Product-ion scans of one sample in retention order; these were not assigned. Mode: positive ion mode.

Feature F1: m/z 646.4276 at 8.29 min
| m/z | intensity |
| :--- | :--- |
| 646.4291 | 100 |
| 586.4112 | 25 |
| 280.1553 | 21 |
| 534.3050 | 18 |
| 234.1483 | 18 |
| 474.2867 | 13 |
| 587.4108 | 12 |
| 262.1477 | 7 |
| 362.1591 | 7 |
| 535.3047 | 6 |

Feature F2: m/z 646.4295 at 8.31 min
| m/z | intensity |
| :--- | :--- |
| 646.4307 | 100 |
| 234.1463 | 20 |
| 586.4059 | 16 |
| 280.1575 | 15 |
| 534.3057 | 13 |
| 474.2870 | 12 |
| 362.1574 | 12 |
| 281.1536 | 8 |
| 587.3956 | 7 |
| 216.0959 | 7 |

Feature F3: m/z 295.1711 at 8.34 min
| m/z | intensity |
| :--- | :--- |
| 133.0634 | 100 |
| 134.0688 | 71 |
| 165.0361 | 55 |
| 135.0793 | 52 |
| 105.0694 | 38 |
| 137.0410 | 21 |
| 151.0703 | 17 |
| 103.0526 | 15 |
| 277.1606 | 13 |
| 214.0996 | 11 |

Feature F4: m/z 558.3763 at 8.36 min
| m/z | intensity |
| :--- | :--- |
| 446.2513 | 100 |
| 558.3745 | 84 |
| 500.3700 | 59 |
| 236.1244 | 49 |
| 254.1380 | 37 |
| 448.2683 | 33 |
| 388.2433 | 32 |
| 334.1245 | 31 |
| 208.1259 | 30 |
| 190.1211 | 29 |

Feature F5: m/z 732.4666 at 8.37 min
| m/z | intensity |
| :--- | :--- |
| 732.4615 | 100 |
| 672.4388 | 16 |
| 612.4246 | 15 |
| 728.9964 | 14 |
| 728.4818 | 13 |
| 729.5016 | 11 |
| 324.1854 | 10 |
| 306.1692 | 9 |
| 673.4449 | 9 |
| 184.0732 | 7 |

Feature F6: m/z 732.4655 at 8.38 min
| m/z | intensity |
| :--- | :--- |
| 732.4661 | 100 |
| 672.4425 | 46 |
| 729.5016 | 44 |
| 728.4907 | 33 |
| 728.9974 | 27 |
| 673.4466 | 22 |
| 306.1659 | 21 |
| 324.1738 | 16 |
| 612.4201 | 13 |
| 730.0088 | 11 |

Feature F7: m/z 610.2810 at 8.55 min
| m/z | intensity |
| :--- | :--- |
| 295.2035 | 100 |
| 296.2058 | 28 |
| 610.2798 | 16 |
| 217.1560 | 13 |
| 356.1105 | 9 |
| 281.1490 | 9 |
| 189.1253 | 8 |
| 443.2911 | 7 |
| 276.1571 | 4 |
| 217.1229 | 4 |

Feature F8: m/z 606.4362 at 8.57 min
| m/z | intensity |
| :--- | :--- |
| 276.1581 | 100 |
| 217.1213 | 49 |
| 258.1487 | 43 |
| 322.1629 | 41 |
| 434.2895 | 35 |
| 606.4343 | 34 |
| 336.1795 | 33 |
| 295.2044 | 27 |
| 235.1343 | 21 |
| 190.1243 | 15 |

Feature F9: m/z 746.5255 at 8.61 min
| m/z | intensity |
| :--- | :--- |
| 184.0700 | 100 |
| 602.5182 | 54 |
| 601.5127 | 50 |
| 175.1315 | 40 |
| 505.3257 | 40 |
| 563.3662 | 31 |
| 603.5217 | 28 |
| 371.2470 | 28 |
| 389.2510 | 27 |
| 447.2929 | 26 |

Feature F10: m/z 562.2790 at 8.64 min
| m/z | intensity |
| :--- | :--- |
| 247.2032 | 100 |
| 562.2802 | 22 |
| 248.2072 | 14 |
| 356.1112 | 10 |
| 395.2920 | 7 |
| 189.1257 | 6 |
| 233.1552 | 5 |
| 506.2220 | 4 |
| 191.1421 | 3 |

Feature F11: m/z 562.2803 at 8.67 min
| m/z | intensity |
| :--- | :--- |
| 247.2024 | 100 |
| 248.2045 | 22 |
| 562.2852 | 16 |
| 247.1676 | 8 |
| 506.2127 | 7 |
| 356.1092 | 6 |
| 233.1522 | 6 |
| 251.0438 | 6 |
| 189.1258 | 6 |
| 395.2904 | 5 |

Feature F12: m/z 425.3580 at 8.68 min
| m/z | intensity |
| :--- | :--- |
| 425.3599 | 100 |
| 316.0824 | 11 |
| 149.0658 | 5 |
| 213.1631 | 5 |
| 183.0894 | 4 |
| 225.1249 | 4 |
| 409.3125 | 4 |
| 423.1183 | 4 |
| 276.1111 | 3 |
| 247.1987 | 3 |

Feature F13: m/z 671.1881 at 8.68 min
| m/z | intensity |
| :--- | :--- |
| 504.2037 | 100 |
| 505.2054 | 30 |
| 506.2013 | 11 |
| 175.1109 | 10 |
| 191.1404 | 9 |
| 330.0983 | 9 |
| 575.5064 | 6 |
| 356.1089 | 5 |
| 448.1350 | 4 |
| 354.0911 | 4 |

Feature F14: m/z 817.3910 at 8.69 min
| m/z | intensity |
| :--- | :--- |
| 649.3905 | 100 |
| 817.3875 | 68 |
| 650.3962 | 26 |
| 603.5444 | 18 |
| 575.5099 | 13 |
| 604.5228 | 12 |
| 184.0709 | 11 |
| 97.1049 | 10 |
| 815.0394 | 8 |
| 576.5033 | 8 |

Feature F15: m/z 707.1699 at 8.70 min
| m/z | intensity |
| :--- | :--- |
| 707.1801 | 100 |
| 705.5114 | 38 |
| 355.0800 | 31 |
| 453.2235 | 27 |
| 357.0633 | 26 |
| 579.3530 | 26 |
| 327.0833 | 22 |
| 373.0997 | 20 |
| 454.2302 | 19 |
| 301.0541 | 16 |

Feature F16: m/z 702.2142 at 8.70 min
| m/z | intensity |
| :--- | :--- |
| 355.0698 | 100 |
| 299.0625 | 45 |
| 223.0592 | 43 |
| 356.0706 | 27 |
| 429.0890 | 26 |
| 225.0417 | 25 |
| 281.0483 | 25 |
| 359.0301 | 24 |
| 341.0199 | 23 |
| 300.0616 | 21 |

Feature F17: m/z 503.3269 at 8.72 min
| m/z | intensity |
| :--- | :--- |
| 251.0441 | 100 |
| 191.1436 | 15 |
| 181.0850 | 15 |
| 175.0149 | 11 |
| 334.1536 | 11 |
| 133.1037 | 10 |
| 377.1815 | 9 |
| 155.1184 | 9 |
| 221.1579 | 9 |
| 379.3034 | 8 |

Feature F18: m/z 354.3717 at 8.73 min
| m/z | intensity |
| :--- | :--- |
| 354.3699 | 100 |
| 284.2928 | 28 |
| 270.2782 | 11 |
| 285.2996 | 9 |
| 158.1511 | 4 |
| 130.1211 | 3 |
| 172.1712 | 3 |
| 352.3633 | 3 |
| 142.1220 | 2 |
| 271.2730 | 2 |

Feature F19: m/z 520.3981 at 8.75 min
| m/z | intensity |
| :--- | :--- |
| 250.1425 | 100 |
| 520.3957 | 61 |
| 278.1361 | 28 |
| 191.1048 | 25 |
| 296.1457 | 24 |
| 251.1441 | 15 |
| 149.0930 | 15 |
| 408.2701 | 14 |
| 190.1207 | 13 |
| 232.1310 | 10 |

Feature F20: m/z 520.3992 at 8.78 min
| m/z | intensity |
| :--- | :--- |
| 250.1428 | 100 |
| 191.1061 | 27 |
| 278.1374 | 21 |
| 520.3995 | 21 |
| 296.1476 | 18 |
| 251.1458 | 16 |
| 408.2755 | 15 |
| 149.0932 | 13 |
| 190.1231 | 11 |
| 232.1336 | 11 |

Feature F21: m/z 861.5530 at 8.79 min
| m/z | intensity |
| :--- | :--- |
| 415.1773 | 100 |
| 471.2388 | 85 |
| 527.2998 | 84 |
| 528.3071 | 25 |
| 472.2410 | 23 |
| 416.1812 | 17 |
| 675.3541 | 17 |
| 861.5541 | 17 |
| 581.2438 | 17 |
| 163.1112 | 14 |

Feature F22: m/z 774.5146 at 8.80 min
| m/z | intensity |
| :--- | :--- |
| 774.5214 | 100 |
| 184.0739 | 70 |
| 714.5013 | 27 |
| 334.1647 | 25 |
| 575.5067 | 22 |
| 505.3438 | 19 |
| 715.4959 | 18 |
| 447.2943 | 16 |
| 352.1764 | 16 |
| 117.0932 | 16 |

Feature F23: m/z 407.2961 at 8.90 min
| m/z | intensity |
| :--- | :--- |
| 221.0980 | 100 |
| 407.2933 | 96 |
| 277.1633 | 40 |
| 187.1116 | 35 |
| 222.1027 | 25 |
| 188.1164 | 24 |
| 181.0685 | 23 |
| 207.0865 | 19 |
| 223.0998 | 15 |
| 243.1631 | 13 |

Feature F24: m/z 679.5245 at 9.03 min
| m/z | intensity |
| :--- | :--- |
| 391.2566 | 100 |
| 409.2649 | 35 |
| 521.3922 | 31 |
| 465.3285 | 30 |
| 522.4064 | 21 |
| 679.5273 | 20 |
| 392.2609 | 17 |
| 595.4685 | 16 |
| 279.1303 | 16 |
| 483.3411 | 12 |

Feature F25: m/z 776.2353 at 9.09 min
| m/z | intensity |
| :--- | :--- |
| 355.0675 | 100 |
| 299.0613 | 60 |
| 356.0705 | 41 |
| 223.0602 | 30 |
| 285.0122 | 27 |
| 357.0621 | 25 |
| 371.1013 | 24 |
| 719.5065 | 18 |
| 281.0508 | 17 |
| 575.4904 | 17 |

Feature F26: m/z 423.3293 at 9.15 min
| m/z | intensity |
| :--- | :--- |
| 423.3287 | 100 |
| 223.1145 | 75 |
| 335.2375 | 41 |
| 181.0651 | 36 |
| 237.1340 | 21 |
| 167.0472 | 19 |
| 238.1306 | 14 |
| 203.1425 | 11 |
| 333.1376 | 11 |
| 194.0202 | 11 |

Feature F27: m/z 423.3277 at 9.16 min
| m/z | intensity |
| :--- | :--- |
| 423.3306 | 100 |
| 335.2385 | 52 |
| 237.1280 | 44 |
| 223.1163 | 36 |
| 293.1923 | 20 |
| 406.3174 | 19 |
| 200.1236 | 18 |
| 167.0488 | 18 |
| 421.3546 | 17 |
| 238.1377 | 17 |

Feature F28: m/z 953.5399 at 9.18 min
| m/z | intensity |
| :--- | :--- |
| 563.2297 | 100 |
| 619.2867 | 72 |
| 675.3535 | 57 |
| 564.2310 | 37 |
| 731.4109 | 29 |
| 620.2977 | 26 |
| 732.4189 | 21 |
| 415.1757 | 18 |
| 205.1179 | 17 |
| 676.3492 | 17 |

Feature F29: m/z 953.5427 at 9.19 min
| m/z | intensity |
| :--- | :--- |
| 563.2250 | 100 |
| 675.3448 | 46 |
| 619.2884 | 37 |
| 731.4188 | 25 |
| 564.2216 | 21 |
| 676.3505 | 18 |
| 620.3050 | 15 |
| 732.4145 | 14 |
| 471.2445 | 13 |
| 149.0578 | 13 |

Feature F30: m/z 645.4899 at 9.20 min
| m/z | intensity |
| :--- | :--- |
| 177.0858 | 100 |
| 193.1187 | 41 |
| 309.1996 | 28 |
| 337.2332 | 24 |
| 265.1787 | 15 |
| 286.1439 | 9 |
| 469.3487 | 8 |
| 209.1463 | 8 |
| 178.0886 | 7 |
| 265.1535 | 7 |

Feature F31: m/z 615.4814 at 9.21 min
| m/z | intensity |
| :--- | :--- |
| 177.0866 | 100 |
| 193.1183 | 54 |
| 337.2341 | 32 |
| 309.2038 | 18 |
| 469.3527 | 16 |
| 241.0697 | 11 |
| 195.0648 | 10 |
| 178.0893 | 8 |
| 194.1242 | 8 |
| 338.2339 | 7 |

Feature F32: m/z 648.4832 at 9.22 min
| m/z | intensity |
| :--- | :--- |
| 378.2267 | 100 |
| 286.1419 | 78 |
| 304.1516 | 71 |
| 177.0858 | 66 |
| 406.2201 | 46 |
| 245.1195 | 35 |
| 379.2312 | 33 |
| 322.1577 | 31 |
| 648.4831 | 30 |
| 190.1194 | 29 |

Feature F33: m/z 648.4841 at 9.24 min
| m/z | intensity |
| :--- | :--- |
| 378.2256 | 100 |
| 286.1430 | 100 |
| 190.1206 | 60 |
| 406.2188 | 57 |
| 304.1538 | 45 |
| 648.4791 | 25 |
| 245.1139 | 25 |
| 350.1573 | 24 |
| 177.0860 | 24 |
| 322.1599 | 20 |

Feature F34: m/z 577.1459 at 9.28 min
| m/z | intensity |
| :--- | :--- |
| 410.1589 | 100 |
| 187.1094 | 78 |
| 411.1619 | 39 |
| 243.1732 | 32 |
| 354.0974 | 28 |
| 577.1421 | 27 |
| 244.1782 | 14 |
| 382.1585 | 10 |
| 215.1783 | 10 |
| 261.1280 | 9 |

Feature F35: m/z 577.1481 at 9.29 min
| m/z | intensity |
| :--- | :--- |
| 410.1567 | 100 |
| 187.1113 | 81 |
| 243.1728 | 46 |
| 411.1627 | 40 |
| 188.1134 | 36 |
| 215.1785 | 31 |
| 577.1492 | 26 |
| 354.0932 | 26 |
| 412.1577 | 17 |
| 261.1303 | 17 |

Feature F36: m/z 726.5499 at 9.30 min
| m/z | intensity |
| :--- | :--- |
| 228.0850 | 100 |
| 340.2177 | 81 |
| 211.0569 | 81 |
| 666.5368 | 65 |
| 322.2039 | 43 |
| 246.1463 | 41 |
| 330.1540 | 40 |
| 512.3747 | 37 |
| 206.1915 | 35 |
| 453.3442 | 33 |

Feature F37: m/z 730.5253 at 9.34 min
| m/z | intensity |
| :--- | :--- |
| 730.5208 | 100 |
| 589.5240 | 71 |
| 391.2796 | 70 |
| 294.1302 | 57 |
| 478.3226 | 45 |
| 728.5085 | 33 |
| 477.3236 | 28 |
| 239.0833 | 19 |
| 417.2862 | 17 |
| 154.1263 | 16 |

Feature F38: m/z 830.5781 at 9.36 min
| m/z | intensity |
| :--- | :--- |
| 830.5740 | 100 |
| 334.1619 | 15 |
| 770.5510 | 14 |
| 771.5525 | 7 |
| 236.0273 | 5 |
| 719.4611 | 4 |
| 353.1733 | 4 |
| 658.4200 | 4 |
| 710.5286 | 4 |
| 306.1657 | 4 |

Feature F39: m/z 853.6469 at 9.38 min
| m/z | intensity |
| :--- | :--- |
| 334.1633 | 100 |
| 288.1585 | 31 |
| 352.1768 | 22 |
| 569.4230 | 18 |
| 317.1711 | 13 |
| 571.4351 | 13 |
| 108.0834 | 13 |
| 355.0781 | 13 |
| 264.1827 | 12 |
| 764.2805 | 12 |

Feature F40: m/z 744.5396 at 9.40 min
| m/z | intensity |
| :--- | :--- |
| 744.5383 | 100 |
| 742.5150 | 26 |
| 684.5160 | 17 |
| 308.1515 | 12 |
| 305.1736 | 10 |
| 572.3866 | 10 |
| 741.4970 | 9 |
| 389.2012 | 8 |
| 184.0665 | 7 |
| 299.0609 | 6 |

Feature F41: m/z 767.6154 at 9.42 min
| m/z | intensity |
| :--- | :--- |
| 308.1493 | 100 |
| 666.5323 | 27 |
| 306.1281 | 20 |
| 309.1545 | 19 |
| 338.1209 | 19 |
| 234.1428 | 17 |
| 303.1275 | 16 |
| 250.1455 | 15 |
| 184.0618 | 14 |
| 513.3544 | 12 |

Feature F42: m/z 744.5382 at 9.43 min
| m/z | intensity |
| :--- | :--- |
| 744.5421 | 100 |
| 684.5172 | 19 |
| 308.1495 | 18 |
| 572.3909 | 11 |
| 742.5300 | 9 |
| 460.2679 | 8 |
| 262.1435 | 6 |
| 685.5240 | 6 |
| 290.1389 | 6 |
| 573.3939 | 6 |

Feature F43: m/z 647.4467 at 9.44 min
| m/z | intensity |
| :--- | :--- |
| 647.4482 | 100 |
| 587.4379 | 33 |
| 535.3203 | 28 |
| 211.0583 | 27 |
| 213.0749 | 20 |
| 475.3011 | 14 |
| 589.4399 | 13 |
| 536.3568 | 10 |
| 391.2787 | 9 |
| 477.3074 | 8 |

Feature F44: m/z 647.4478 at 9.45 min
| m/z | intensity |
| :--- | :--- |
| 647.4467 | 100 |
| 211.0576 | 46 |
| 535.3270 | 44 |
| 587.4233 | 23 |
| 475.2999 | 15 |
| 213.0714 | 15 |
| 363.1703 | 12 |
| 318.1760 | 12 |
| 537.3358 | 9 |
| 474.2980 | 9 |

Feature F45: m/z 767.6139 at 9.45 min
| m/z | intensity |
| :--- | :--- |
| 308.1469 | 100 |
| 262.1459 | 33 |
| 184.0761 | 20 |
| 719.5059 | 19 |
| 281.1604 | 18 |
| 117.0895 | 17 |
| 309.1461 | 17 |
| 707.4884 | 16 |
| 326.1584 | 15 |
| 438.2810 | 15 |

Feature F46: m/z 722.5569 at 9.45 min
| m/z | intensity |
| :--- | :--- |
| 308.1476 | 100 |
| 262.1412 | 58 |
| 290.1349 | 34 |
| 251.0927 | 31 |
| 234.1483 | 27 |
| 244.1329 | 20 |
| 309.1486 | 16 |
| 216.1328 | 15 |
| 288.1265 | 13 |
| 280.1550 | 10 |

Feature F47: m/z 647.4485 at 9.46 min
| m/z | intensity |
| :--- | :--- |
| 647.4512 | 100 |
| 535.3239 | 74 |
| 213.0720 | 51 |
| 475.3087 | 46 |
| 363.1750 | 32 |
| 587.4245 | 31 |
| 476.3000 | 28 |
| 474.2882 | 28 |
| 211.0536 | 27 |
| 193.0474 | 25 |

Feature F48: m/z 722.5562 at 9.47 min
| m/z | intensity |
| :--- | :--- |
| 308.1485 | 100 |
| 262.1408 | 37 |
| 290.1364 | 32 |
| 251.0905 | 29 |
| 216.1352 | 24 |
| 280.1488 | 22 |
| 244.1308 | 17 |
| 309.1577 | 17 |
| 234.1479 | 15 |
| 272.1261 | 14 |

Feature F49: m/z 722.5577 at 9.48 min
| m/z | intensity |
| :--- | :--- |
| 308.1473 | 100 |
| 251.0893 | 37 |
| 262.1417 | 32 |
| 290.1364 | 21 |
| 216.1386 | 12 |
| 244.1327 | 12 |
| 309.1471 | 12 |
| 719.5129 | 9 |
| 218.1537 | 9 |
| 453.2192 | 8 |

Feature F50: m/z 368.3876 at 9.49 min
| m/z | intensity |
| :--- | :--- |
| 368.3854 | 100 |
| 284.2896 | 19 |
| 102.0926 | 4 |
| 199.9710 | 4 |
| 366.3674 | 3 |
| 208.2108 | 3 |
| 135.1082 | 3 |
| 256.2627 | 3 |
| 111.1138 | 2 |
| 312.3372 | 2 |

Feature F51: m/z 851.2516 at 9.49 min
| m/z | intensity |
| :--- | :--- |
| 355.0659 | 100 |
| 356.0648 | 84 |
| 429.0880 | 43 |
| 285.0092 | 41 |
| 359.0248 | 40 |
| 357.0673 | 36 |
| 341.0178 | 33 |
| 223.0597 | 28 |
| 299.0596 | 27 |
| 430.0903 | 23 |

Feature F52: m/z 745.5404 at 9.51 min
| m/z | intensity |
| :--- | :--- |
| 745.5396 | 100 |
| 601.5086 | 32 |
| 600.5071 | 30 |
| 684.5096 | 22 |
| 632.4153 | 21 |
| 308.1491 | 18 |
| 251.0885 | 16 |
| 743.4991 | 15 |
| 742.5057 | 14 |
| 742.5531 | 13 |

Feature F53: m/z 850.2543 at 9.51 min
| m/z | intensity |
| :--- | :--- |
| 355.0686 | 100 |
| 429.0882 | 50 |
| 299.0634 | 50 |
| 223.0628 | 48 |
| 217.1033 | 48 |
| 356.0693 | 41 |
| 359.0287 | 40 |
| 281.0523 | 40 |
| 371.1009 | 40 |
| 341.0209 | 40 |

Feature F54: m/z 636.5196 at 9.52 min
| m/z | intensity |
| :--- | :--- |
| 264.1216 | 100 |
| 262.1072 | 65 |
| 190.1212 | 43 |
| 192.1326 | 28 |
| 218.1146 | 27 |
| 220.0971 | 27 |
| 280.1149 | 22 |
| 150.0889 | 15 |
| 453.2146 | 14 |
| 579.3622 | 11 |

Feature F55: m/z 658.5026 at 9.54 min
| m/z | intensity |
| :--- | :--- |
| 658.5002 | 100 |
| 546.3727 | 24 |
| 656.4855 | 16 |
| 544.3541 | 9 |
| 547.3826 | 9 |
| 434.2490 | 6 |
| 548.3862 | 3 |
| 435.2597 | 3 |
| 545.3710 | 3 |
| 225.0761 | 3 |

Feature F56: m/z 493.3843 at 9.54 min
| m/z | intensity |
| :--- | :--- |
| 493.3865 | 100 |
| 381.2610 | 79 |
| 269.1356 | 30 |
| 382.2606 | 21 |
| 270.1418 | 7 |
| 274.8033 | 7 |
| 383.2756 | 6 |
| 318.8007 | 5 |
| 316.7944 | 5 |
| 359.8160 | 5 |

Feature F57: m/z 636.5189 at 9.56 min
| m/z | intensity |
| :--- | :--- |
| 264.1218 | 100 |
| 192.1370 | 31 |
| 190.1206 | 25 |
| 218.1167 | 20 |
| 236.1261 | 17 |
| 163.1073 | 13 |
| 579.3573 | 12 |
| 265.1249 | 10 |
| 209.1127 | 5 |
| 453.2114 | 5 |

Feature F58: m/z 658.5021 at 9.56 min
| m/z | intensity |
| :--- | :--- |
| 658.5007 | 100 |
| 546.3761 | 22 |
| 434.2506 | 9 |
| 547.3709 | 5 |
| 656.4797 | 3 |
| 435.2542 | 2 |
| 548.3815 | 1 |
| 477.3217 | 1 |
| 655.5231 | 1 |
| 137.0979 | 1 |

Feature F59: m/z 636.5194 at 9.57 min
| m/z | intensity |
| :--- | :--- |
| 264.1212 | 100 |
| 192.1374 | 34 |
| 190.1207 | 15 |
| 236.1273 | 15 |
| 163.1096 | 14 |
| 265.1228 | 8 |
| 218.1148 | 7 |
| 453.2142 | 6 |
| 246.1068 | 6 |
| 191.1219 | 5 |

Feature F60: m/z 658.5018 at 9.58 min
| m/z | intensity |
| :--- | :--- |
| 658.5015 | 100 |
| 546.3772 | 33 |
| 656.4911 | 9 |
| 547.3799 | 7 |
| 434.2519 | 6 |
| 225.0737 | 4 |
| 548.3868 | 3 |
| 322.1224 | 3 |
| 545.3600 | 2 |
| 435.2516 | 2 |

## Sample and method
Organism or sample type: Trachymyrmex septentrionalis fungus garden (with Leucoagaricus fungus)
Acquired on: maXis
Sample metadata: setting: Georgia (colony collection site); latitude and longitude as deposited: 33.08 N, 81.77 W; method: UPLC C18 reversed phase, maXis Q-TOF, ESI positive; extract: dichloromethane-methanol 2:1; health: healthy; material: fungus garden
Project: Fungus-growing T. septentrionalis Gardens Extracts LC-MS/MS
